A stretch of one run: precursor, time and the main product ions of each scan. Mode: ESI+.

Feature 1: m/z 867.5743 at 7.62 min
867.578;100
443.271;17
444.772;10
443.786;6
445.267;6
597.316;6
444.270;5
452.281;5
658.341;5
305.078;5

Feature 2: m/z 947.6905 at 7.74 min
173.153;100
231.193;86
887.664;72
115.111;46
888.670;37
289.238;32
307.244;29
365.287;25
249.204;23
347.276;16

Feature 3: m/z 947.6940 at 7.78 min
173.153;100
231.195;92
887.661;89
888.671;57
115.111;52
117.090;48
249.203;41
175.128;23
291.214;23
289.234;20

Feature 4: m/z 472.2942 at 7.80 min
472.294;100
307.103;35
115.110;32
247.043;32
423.187;27
189.007;25
191.014;25
347.128;19
209.028;18
207.025;18

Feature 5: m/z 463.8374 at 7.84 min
173.152;100
115.111;67
117.091;21
369.260;20
81.032;19
231.188;18
174.155;16
175.128;12
243.176;11
214.154;11

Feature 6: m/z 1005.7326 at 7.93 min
173.153;100
115.111;88
945.702;68
231.195;61
946.705;44
175.132;35
249.207;30
117.089;29
174.158;25
289.240;25

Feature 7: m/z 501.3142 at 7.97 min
501.319;100
173.154;49
115.113;35
232.112;28
423.188;27
307.104;25
291.216;24
349.688;24
209.028;22
249.052;22

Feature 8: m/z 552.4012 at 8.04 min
117.091;100
157.122;97
175.133;80
99.081;38
233.174;29
115.076;21
101.095;11
291.214;10
118.095;8
215.164;8

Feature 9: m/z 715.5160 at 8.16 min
175.133;100
233.175;75
118.096;32
414.417;31
408.292;29
233.200;28
251.188;28
117.097;26
425.317;26
115.075;25

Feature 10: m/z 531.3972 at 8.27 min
117.091;100
115.111;67
175.132;54
173.154;50
233.174;25
291.215;11
101.096;10
115.076;8
118.095;7
349.258;6

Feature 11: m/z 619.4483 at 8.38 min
157.122;100
175.132;71
117.089;64
99.081;48
291.214;45
233.175;40
215.163;25
115.074;24
100.085;23
176.134;19

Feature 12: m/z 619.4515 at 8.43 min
157.121;100
117.089;62
175.137;58
101.096;52
159.137;46
465.338;38
99.083;38
233.176;30
108.086;29
124.087;28

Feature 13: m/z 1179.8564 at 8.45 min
173.153;100
1119.832;92
1120.831;71
117.092;43
365.288;36
290.238;36
175.131;34
1121.855;32
597.457;31
423.336;28

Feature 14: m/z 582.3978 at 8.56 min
582.402;100
173.152;82
115.111;60
117.091;23
579.923;18
81.032;16
231.197;14
580.429;14
214.151;11
291.209;11

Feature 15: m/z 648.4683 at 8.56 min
157.121;100
117.091;76
175.132;63
99.080;55
233.175;52
115.076;39
291.217;24
101.095;19
215.162;18
176.134;16

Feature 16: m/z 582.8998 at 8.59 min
582.901;100
115.110;61
429.236;59
117.090;56
571.418;53
233.168;50
389.227;47
427.307;42
503.363;42
571.894;41

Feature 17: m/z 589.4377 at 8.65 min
117.091;100
115.112;79
173.153;78
175.132;69
233.174;47
115.075;16
101.097;16
118.094;15
291.215;13
174.155;11

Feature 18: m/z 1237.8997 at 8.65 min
1177.879;100
173.154;98
1178.881;84
231.191;81
115.111;70
174.156;57
175.135;38
1179.913;30
1235.936;30
251.190;29

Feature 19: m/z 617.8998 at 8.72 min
173.153;100
175.133;98
117.091;67
233.175;55
115.111;46
349.257;31
116.113;30
291.218;21
231.049;19
77.062;18

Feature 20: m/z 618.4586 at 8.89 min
117.091;100
173.154;63
115.112;60
175.133;57
233.174;38
115.076;20
291.216;15
101.096;14
118.094;10
231.195;9

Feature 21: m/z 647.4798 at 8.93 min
173.153;100
115.111;98
117.091;85
175.132;67
233.174;46
291.214;22
115.076;19
231.194;15
118.095;14
174.157;13

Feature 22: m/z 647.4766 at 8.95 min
173.153;100
117.091;79
175.131;55
115.112;52
233.176;34
231.198;15
291.216;13
174.154;10
115.073;9
87.047;9

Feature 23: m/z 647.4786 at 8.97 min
173.154;100
175.132;71
115.110;69
117.091;63
233.173;43
101.097;27
176.136;23
349.253;20
115.074;19
291.217;16

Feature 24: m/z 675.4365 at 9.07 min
117.090;100
175.131;75
173.153;67
115.111;47
233.170;45
231.194;23
291.214;22
234.171;17
118.094;17
173.118;16

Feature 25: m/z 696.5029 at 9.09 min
115.111;100
231.200;79
173.153;77
243.173;53
191.156;44
641.435;43
174.206;38
233.179;37
368.266;37
115.093;34

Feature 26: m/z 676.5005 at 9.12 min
117.091;100
173.153;98
175.133;70
115.112;43
233.175;38
234.176;25
349.257;25
320.249;21
231.196;20
176.136;20

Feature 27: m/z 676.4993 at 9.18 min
173.153;100
117.092;98
115.111;96
175.133;73
233.174;46
291.217;21
174.158;20
231.195;18
159.137;17
349.255;16

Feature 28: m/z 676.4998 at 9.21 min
173.153;100
115.112;81
117.091;79
175.133;69
233.175;52
291.216;25
115.077;20
101.096;17
231.195;17
174.157;14

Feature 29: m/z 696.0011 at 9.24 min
173.154;100
696.008;88
115.112;71
231.192;58
116.116;35
233.183;30
249.206;29
564.390;27
87.046;26
159.144;26

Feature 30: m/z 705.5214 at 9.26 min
115.112;100
173.154;97
117.091;93
233.175;79
175.132;69
291.219;40
115.075;31
174.156;26
231.193;24
157.123;22

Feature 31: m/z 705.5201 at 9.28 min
117.092;100
173.153;93
175.132;86
115.112;69
233.175;32
101.096;22
291.215;21
231.194;19
115.077;14
232.199;14

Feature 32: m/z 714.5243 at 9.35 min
173.153;100
115.113;69
117.091;67
175.132;55
233.174;41
101.096;37
231.193;32
291.216;27
159.139;20
116.116;18

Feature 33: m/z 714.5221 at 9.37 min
173.152;100
175.133;94
115.111;64
117.092;59
233.177;56
231.195;36
174.156;27
234.178;25
101.096;21
291.218;20

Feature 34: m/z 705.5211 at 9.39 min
175.133;100
115.112;95
117.092;91
173.153;75
233.175;62
115.076;33
291.217;32
407.301;27
174.157;20
231.194;16

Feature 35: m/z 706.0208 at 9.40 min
173.153;100
115.112;80
117.091;76
175.132;71
233.174;55
115.076;30
291.218;28
349.257;27
231.194;24
101.097;17

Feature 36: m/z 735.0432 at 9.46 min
117.090;100
173.154;88
115.111;80
175.132;58
233.176;56
231.195;37
291.211;35
115.073;34
407.306;25
117.133;21

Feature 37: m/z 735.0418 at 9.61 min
173.153;100
117.091;80
115.111;61
175.133;57
233.174;55
231.196;31
291.215;29
115.075;26
349.259;22
101.096;14

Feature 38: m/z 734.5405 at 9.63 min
115.112;100
173.153;95
117.091;72
175.133;64
233.176;40
231.193;30
115.077;24
101.096;18
465.346;16
407.305;16

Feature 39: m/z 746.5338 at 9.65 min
115.111;100
117.090;81
173.154;81
175.133;80
233.177;62
231.197;47
116.115;45
176.135;35
101.094;28
174.153;24

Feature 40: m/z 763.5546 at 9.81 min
173.153;100
117.091;73
175.133;60
115.112;54
233.176;33
115.076;32
349.261;20
101.098;17
231.194;16
174.156;13

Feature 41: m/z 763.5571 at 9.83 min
173.153;100
117.091;83
115.112;63
175.133;43
233.174;41
231.195;16
115.077;14
101.096;13
116.115;13
157.125;12

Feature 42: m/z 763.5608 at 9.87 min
117.092;100
173.154;95
175.132;69
115.112;51
233.175;42
231.195;38
291.220;29
101.097;28
174.157;15
173.111;14

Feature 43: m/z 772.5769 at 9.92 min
173.153;100
117.091;35
175.131;35
115.113;31
99.083;27
233.176;25
101.096;22
116.112;21
449.304;20
232.199;18

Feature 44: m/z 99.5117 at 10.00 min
97.030;100
87.009;95
98.010;86
79.017;84
88.005;84
78.999;73
97.955;73
86.942;57
97.013;57

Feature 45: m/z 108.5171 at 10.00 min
100.013;100
98.014;73
90.948;61
86.005;44
88.022;40
101.011;37
96.011;30

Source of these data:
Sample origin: Homo sapiens
Acquired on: maXis
Study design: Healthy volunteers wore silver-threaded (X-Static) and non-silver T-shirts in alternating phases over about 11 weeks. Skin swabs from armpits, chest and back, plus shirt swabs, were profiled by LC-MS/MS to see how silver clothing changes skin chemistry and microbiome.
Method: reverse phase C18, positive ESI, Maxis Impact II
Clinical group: healthy
Time: Week 3
Material: skin swab, armpit
Data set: Lululemon clothes study
Accession: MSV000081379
